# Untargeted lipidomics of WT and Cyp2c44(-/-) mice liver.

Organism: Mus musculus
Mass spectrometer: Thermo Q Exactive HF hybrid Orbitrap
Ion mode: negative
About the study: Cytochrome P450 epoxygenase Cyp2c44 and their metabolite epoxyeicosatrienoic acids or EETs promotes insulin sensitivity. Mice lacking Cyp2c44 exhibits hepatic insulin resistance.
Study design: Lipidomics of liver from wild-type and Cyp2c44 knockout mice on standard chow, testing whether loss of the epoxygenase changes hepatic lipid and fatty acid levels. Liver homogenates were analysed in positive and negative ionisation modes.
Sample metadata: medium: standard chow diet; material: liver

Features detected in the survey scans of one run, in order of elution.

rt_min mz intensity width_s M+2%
7.21 777.492 2.6e5 6 -
7.21 666.540 2.5e5 13 -
7.21 735.578 2.5e5 16 -
7.21 754.466 2.5e5 6 -
7.21 473.379 2.4e5 5 -
7.21 650.437 2.4e5 11 -
7.21 767.605 2.4e5 13 -
7.21 765.589 2.3e5 29 -
7.21 705.568 2.2e5 18 -
7.21 413.183 2.2e5 7 -
7.21 619.495 2.1e5 7 -
7.21 667.387 2.1e5 5 -
7.21 751.575 1.9e5 12 -
7.22 897.490 7.8e5 4 -
7.22 397.296 7.4e5 4 -
7.22 846.552 5.7e5 5 -
7.22 931.520 4.2e5 6 -
7.22 549.490 4.1e5 7 -
7.22 711.578 3.6e5 8 -
7.22 325.203 3.5e5 9 -
7.22 519.442 2.9e5 9 -
7.22 693.495 2.4e5 12 -
7.24 419.294 1.3e6 4 -
7.24 789.473 1.2e6 5 -
7.24 840.537 4.7e5 21 -
7.24 804.516 3.6e5 4 -
7.26 521.458 9.7e5 17 -
7.26 732.425 6.4e5 5 -
7.26 511.473 2.8e5 9 -
7.26 752.488 2.1e5 8 -
7.26 217.108 2.1e5 20 -
7.26 239.093 2.0e5 44 -
7.26 557.435 1.9e5 7 -
7.26 564.508 1.6e5 12 -
7.26 274.102 1.4e5 7 -
7.26 297.172 1.3e5 9 -
7.28 369.338 7.8e5 5 -
7.28 595.531 3.3e5 13 -
7.28 461.240 1.3e5 9 -
7.28 241.145 1.2e5 20 -
7.30 574.415 1.7e6 6 -
7.30 788.510 1.5e6 5 -
7.30 917.540 7.3e5 11 -
7.30 872.568 3.5e5 7 -
7.30 581.515 3.4e5 13 -
7.30 563.468 2.5e5 13 -
7.30 257.067 1.5e5 5 -
7.30 229.145 1.3e5 21 -
7.30 327.219 1.2e5 12 -
7.32 864.542 5.8e5 7 -
7.32 333.281 5.7e5 9 -
7.32 945.489 3.5e5 7 -
7.32 908.568 3.2e5 5 -
7.32 878.578 2.9e5 9 -
7.32 906.609 2.9e5 6 -
7.34 451.417 5.9e5 6 -
7.34 697.418 2.1e5 7 -
7.34 835.515 1.7e5 9 -
7.36 582.414 1.5e6 4 -
7.36 846.551 9.6e5 5 -
7.36 579.361 6.9e5 7 -
7.36 327.291 5.7e5 4 -
7.36 610.410 5.2e5 5 -
7.36 608.431 5.0e5 5 -
7.36 715.428 4.2e5 8 -
7.36 606.380 4.0e5 5 -
7.36 353.307 3.7e5 4 -
7.36 464.351 3.7e5 5 -
7.36 765.472 2.9e5 6 -
7.36 932.626 2.2e5 6 -
7.36 890.557 2.0e5 6 -
7.36 223.134 1.5e5 26 -
7.38 795.502 1.2e6 7 -
7.38 481.427 7.4e5 8 -
7.38 533.458 6.8e5 6 -
7.38 853.506 3.7e5 5 -
7.38 665.463 1.5e5 24 -
7.38 211.098 1.1e5 19 -
7.40 933.491 1.4e6 6 -
7.40 216.383 1.2e6 5 -
7.40 269.249 1.1e6 6 -
7.40 216.627 1.1e6 5 -
7.40 965.429 9.6e5 5 -
7.40 216.634 6.7e5 5 -
7.40 518.362 4.6e5 5 -
7.40 543.384 3.5e5 5 -
7.40 315.255 2.2e5 9 -
7.40 713.449 2.2e5 7 -
7.40 566.524 1.2e5 5 -
7.41 508.357 1.6e6 6 -
7.41 816.541 1.0e6 6 -
7.41 858.552 9.9e5 6 -
7.41 618.441 6.4e5 6 -
7.41 601.390 5.3e5 3 -
7.41 586.414 2.5e5 11 -
7.41 375.218 1.4e5 10 -
7.43 465.341 1.3e6 5 -
7.43 295.265 1.2e6 6 -
7.43 750.535 9.9e5 5 -
7.43 746.499 6.7e5 7 -
7.43 776.488 6.6e5 6 -
7.43 395.190 6.3e5 5 -
7.43 493.334 5.4e5 7 -
7.43 443.248 4.3e5 5 -
7.43 554.362 2.7e5 5 -
7.43 841.542 2.6e5 17 -
7.43 918.575 2.3e5 5 -
7.43 839.528 1.2e5 6 -
7.45 852.484 1.6e6 5 -
7.45 844.572 1.3e6 9 12
7.45 539.469 6.9e5 8 -
7.45 884.566 4.7e5 13 -
7.45 772.514 4.6e5 13 -
7.45 802.502 4.2e5 5 -
7.45 911.586 1.3e5 12 -
7.47 641.421 8.8e5 5 -
7.47 520.378 4.5e5 5 -
7.47 463.416 4.5e5 6 -
7.47 658.413 4.0e5 5 -
7.47 359.297 2.4e5 5 -
7.49 770.500 6.4e5 5 -
7.49 681.423 5.5e5 6 -
7.49 355.286 3.9e5 6 -
7.49 756.519 3.4e5 6 -
7.49 926.525 3.2e5 8 -
7.49 547.474 2.7e5 7 -
7.49 886.580 2.4e5 14 -
7.51 936.619 1.1e6 6 -
7.51 830.522 8.0e5 6 17
7.51 962.635 7.7e5 6 19
7.51 786.509 5.9e5 5 -
7.51 467.448 4.5e5 14 -
7.51 806.529 2.2e5 14 -
7.51 774.529 1.6e5 10 -
7.51 974.562 1.4e5 9 -
7.53 537.490 1.7e6 6 -
7.53 535.474 1.4e6 11 -
7.53 501.409 1.3e6 5 31
7.53 528.427 4.4e5 3 -
7.53 935.505 3.3e5 6 -
7.53 752.488 2.1e5 6 -
7.53 942.572 1.5e5 11 -
7.53 710.457 1.4e5 6 -
7.53 656.512 1.1e5 5 -
7.55 553.485 1.0e6 7 -
7.55 816.542 1.0e6 6 -
7.55 629.421 8.1e5 3 -
7.55 603.405 7.1e5 4 -
7.55 689.404 6.1e5 6 33
7.55 925.521 6.1e5 12 -
7.55 899.531 5.1e5 5 -
7.55 711.505 3.5e5 8 -
7.55 673.410 3.3e5 6 -
7.55 685.490 3.2e5 7 -
7.55 657.414 2.2e5 7 -
7.55 950.566 1.8e5 9 -
7.55 782.531 1.3e5 7 -
7.55 200.120 1.2e5 20 -
7.55 331.177 1.1e5 6 -
7.57 605.406 1.4e6 4 -
7.57 568.503 2.7e5 13 -
7.59 558.420 1.4e6 8 -
7.59 490.358 1.4e6 4 -
7.59 646.472 1.4e6 9 -
7.59 650.440 1.1e6 6 -
7.59 885.491 8.3e5 5 -
7.59 204.377 7.9e5 7 -
7.59 606.383 5.4e5 6 -
7.59 204.383 4.5e5 7 -
7.59 204.628 3.9e5 6 -
7.59 741.498 3.8e5 15 -
7.59 914.543 3.7e5 5 -
7.59 890.548 3.0e5 6 -
7.59 730.503 2.9e5 11 -
7.59 685.445 1.9e5 9 -
7.61 805.524 7.4e5 15 -
7.61 843.560 7.0e5 14 -
7.61 522.373 6.4e5 6 -
7.61 214.969 5.9e5 35 -
7.61 848.568 5.6e5 5 -
7.61 619.532 3.9e5 12 -
7.61 725.451 2.0e5 8 -
7.63 888.598 8.2e5 6 -
7.63 790.569 5.4e5 4 -
7.63 838.525 3.2e5 11 -
7.65 767.488 1.7e6 7 -
7.65 576.430 1.6e6 7 -
7.65 593.447 1.4e6 4 -
7.65 667.442 9.4e5 10 -
7.65 570.420 8.5e5 7 -
7.65 914.614 7.4e5 5 -
7.65 893.534 7.4e5 4 -
7.65 600.430 6.8e5 8 -
7.65 539.505 6.7e5 7 -
7.65 584.436 5.9e5 6 -
7.65 862.511 5.2e5 12 -
7.65 667.479 4.4e5 9 -
7.65 361.151 3.4e5 8 -
7.65 855.523 3.4e5 6 -
7.65 838.564 3.3e5 5 -
7.65 591.498 3.2e5 9 -
7.65 725.500 3.1e5 13 -
7.65 259.082 2.6e5 12 -
7.65 627.406 2.6e5 5 -
7.65 696.515 2.5e5 12 -
7.65 836.507 2.3e5 4 -
7.65 534.373 2.2e5 6 -
7.65 649.470 2.1e5 5 -
7.66 917.540 1.7e6 6 25
7.66 782.477 1.5e6 4 -
7.66 693.495 1.3e6 6 -
7.66 665.427 1.1e6 7 -
7.66 549.490 8.8e5 7 -
7.66 754.504 7.5e5 7 -
7.66 826.491 5.2e5 5 -
7.66 850.524 4.1e5 8 -
7.66 551.505 3.0e5 20 -
7.66 525.454 2.8e5 5 -
7.66 742.502 2.2e5 15 -
7.66 789.530 2.0e5 5 -
7.68 864.519 1.3e6 5 -
7.68 457.354 1.2e6 4 -
7.68 804.483 1.1e6 4 -
7.68 369.301 7.3e5 5 -
7.68 567.500 7.0e5 12 -
7.68 620.457 5.9e5 5 -
7.68 649.541 5.3e5 11 -
7.68 465.304 5.2e5 4 -
7.68 409.369 4.0e5 6 -
7.68 607.566 3.6e5 9 -
7.68 419.193 3.6e5 7 -
7.68 373.188 2.8e5 7 -
7.68 537.453 2.7e5 13 -
7.68 721.636 2.6e5 5 -
7.68 675.557 2.4e5 7 -
7.68 651.483 2.2e5 11 -
7.68 319.141 1.9e5 14 -
7.68 725.593 1.7e5 11 -
7.68 269.176 1.7e5 13 -
7.68 719.583 1.6e5 11 -
7.69 481.464 1.6e6 4 -
7.69 729.444 1.2e6 4 -
7.69 614.446 1.2e6 8 -
7.69 738.509 1.2e6 4 -
7.69 715.428 1.1e6 7 -
7.69 950.635 1.1e6 5 -
7.69 651.557 1.1e6 8 22
7.69 892.573 1.0e6 5 -
7.69 632.457 1.0e6 11 -
7.69 791.486 1.0e6 4 -
7.69 579.500 9.3e5 9 -
7.69 910.583 8.9e5 5 -
7.69 679.413 8.1e5 6 -
7.69 409.206 7.8e5 8 -
7.69 245.103 7.3e5 8 -
7.69 637.541 6.8e5 9 -
7.69 677.572 6.4e5 7 -
7.69 807.508 6.4e5 4 -
7.69 311.169 5.7e5 6 -
7.69 693.568 5.7e5 9 -
7.69 607.531 5.6e5 8 -
7.69 695.510 5.6e5 12 -
7.69 649.433 5.5e5 12 -
7.69 265.148 5.5e5 9 -
7.69 521.458 5.3e5 6 -
7.69 231.088 5.2e5 12 -
7.69 707.583 5.2e5 12 -
7.69 375.167 5.2e5 6 -
7.69 665.572 5.1e5 9 -
7.69 287.114 5.0e5 8 -
7.69 345.156 4.7e5 8 -
7.69 439.380 4.6e5 7 -
7.69 325.185 4.6e5 6 -
7.69 331.141 4.3e5 8 -
7.69 359.172 4.0e5 7 -
7.69 605.551 3.9e5 13 -
7.69 389.183 3.8e5 6 -
7.69 691.588 3.8e5 8 -
7.69 637.576 3.8e5 7 -
7.69 403.198 3.7e5 8 -
7.69 477.395 3.6e5 8 -
7.69 615.405 3.6e5 4 -
7.69 591.536 3.5e5 9 -
7.69 297.154 3.5e5 5 -
7.69 663.557 3.5e5 8 -
7.69 679.552 3.5e5 8 -
7.69 387.203 3.5e5 7 -
7.69 317.161 3.5e5 8 -
7.69 453.396 3.4e5 8 -
7.69 723.578 3.4e5 11 -
7.69 301.130 3.4e5 8 -
7.69 633.546 3.4e5 12 -
7.69 261.098 3.3e5 6 -
7.69 622.549 3.3e5 7 -
7.69 709.598 3.3e5 20 -
7.69 873.513 3.2e5 9 -
7.69 285.098 3.2e5 8 -
7.69 735.615 3.2e5 9 -
7.69 401.182 3.2e5 6 -
7.69 387.167 3.1e5 9 -
7.69 423.385 3.0e5 10 -
7.69 315.109 3.0e5 7 -
7.69 343.141 2.9e5 8 -
7.69 681.567 2.9e5 9 -
7.69 375.203 2.9e5 10 -
7.69 313.166 2.9e5 8 -
7.69 669.495 2.9e5 15 -
7.69 695.583 2.8e5 13 -
7.69 751.610 2.8e5 11 -
7.69 431.229 2.8e5 7 -
7.69 359.136 2.8e5 7 -
7.69 737.594 2.7e5 9 -
7.69 313.130 2.7e5 8 -
7.69 411.349 2.7e5 6 -
7.69 301.094 2.7e5 9 -
7.69 373.151 2.6e5 8 -
7.69 347.172 2.6e5 8 -
7.69 333.156 2.6e5 11 -
7.69 837.518 2.6e5 7 -
7.69 431.193 2.6e5 8 -
7.69 721.599 2.5e5 16 -
7.69 417.214 2.5e5 6 -
7.69 347.136 2.5e5 7 -
7.69 297.135 2.5e5 6 -
7.69 293.179 2.4e5 8 -
7.69 475.219 2.4e5 5 -
7.69 765.624 2.3e5 11 -
7.69 515.424 2.3e5 4 -
7.69 433.209 2.3e5 7 -
7.69 503.412 2.2e5 6 -
7.69 561.489 2.2e5 8 -
7.69 343.177 2.2e5 9 -
7.69 417.178 2.2e5 13 -
7.69 639.556 2.2e5 20 -
7.69 507.443 2.1e5 9 -
7.69 781.619 2.1e5 7 -
7.69 747.615 2.1e5 11 -
7.69 752.487 2.1e5 5 -
7.69 705.568 2.1e5 8 -
7.69 445.208 2.0e5 11 -
7.69 733.600 2.0e5 8 -
7.69 447.188 2.0e5 5 -
7.69 269.103 1.9e5 7 -
7.69 403.162 1.9e5 5 -
7.69 624.529 1.9e5 8 -
7.69 229.072 1.8e5 17 -
7.69 677.463 1.8e5 13 -
7.69 719.620 1.8e5 14 -
7.69 791.642 1.7e5 8 -
7.69 691.552 1.7e5 8 -
7.71 397.369 1.2e6 14 -
7.71 894.587 1.2e6 7 -
7.71 273.098 7.1e5 15 -
7.71 820.565 5.5e5 5 -
7.71 949.531 4.2e5 7 -
7.71 635.450 3.5e5 13 -
7.71 801.549 2.9e5 8 -
7.71 713.449 2.4e5 5 -
7.71 737.630 2.4e5 10 -
7.71 309.208 1.8e5 39 -
7.73 563.434 9.6e5 4 -
7.73 660.489 5.6e5 4 -
7.73 335.296 5.2e5 6 -
7.73 705.429 4.6e5 3 -
7.73 831.518 4.5e5 4 -
7.73 598.453 2.0e5 4 -
7.73 225.113 1.8e5 12 -
7.73 215.129 1.7e5 23 -
7.75 887.533 1.4e6 4 -
7.75 818.556 1.3e6 10 -
7.75 762.509 1.2e6 6 -
7.75 709.454 8.8e5 4 -
7.75 899.529 7.5e5 4 -
7.75 725.451 3.9e5 6 -
7.75 623.560 2.8e5 11 -
7.77 474.363 8.7e5 6 -
7.77 923.507 8.5e5 4 -
7.77 473.283 3.3e5 16 -
7.77 672.450 2.4e5 4 -
7.77 604.173 2.1e5 7 -
7.77 889.601 2.0e5 4 -
7.77 285.208 1.1e5 28 -
7.78 565.520 1.7e6 6 -
7.78 846.587 9.5e5 10 -
7.78 754.504 8.5e5 6 22
7.78 648.489 7.9e5 6 -
7.78 776.499 7.0e5 4 -
7.78 886.584 6.5e5 6 -
7.78 788.525 5.9e5 6 -
7.78 679.588 3.7e5 19 -
7.78 582.393 3.6e5 4 -
7.78 816.545 2.1e5 6 -
7.78 409.312 1.8e5 6 -
7.78 927.537 1.5e5 4 -
7.78 200.120 1.3e5 21 -
7.78 328.258 1.3e5 32 -
7.78 239.129 1.1e5 33 -
7.80 806.535 1.7e6 8 -
7.80 858.552 1.0e6 4 -
7.80 774.530 7.2e5 7 -
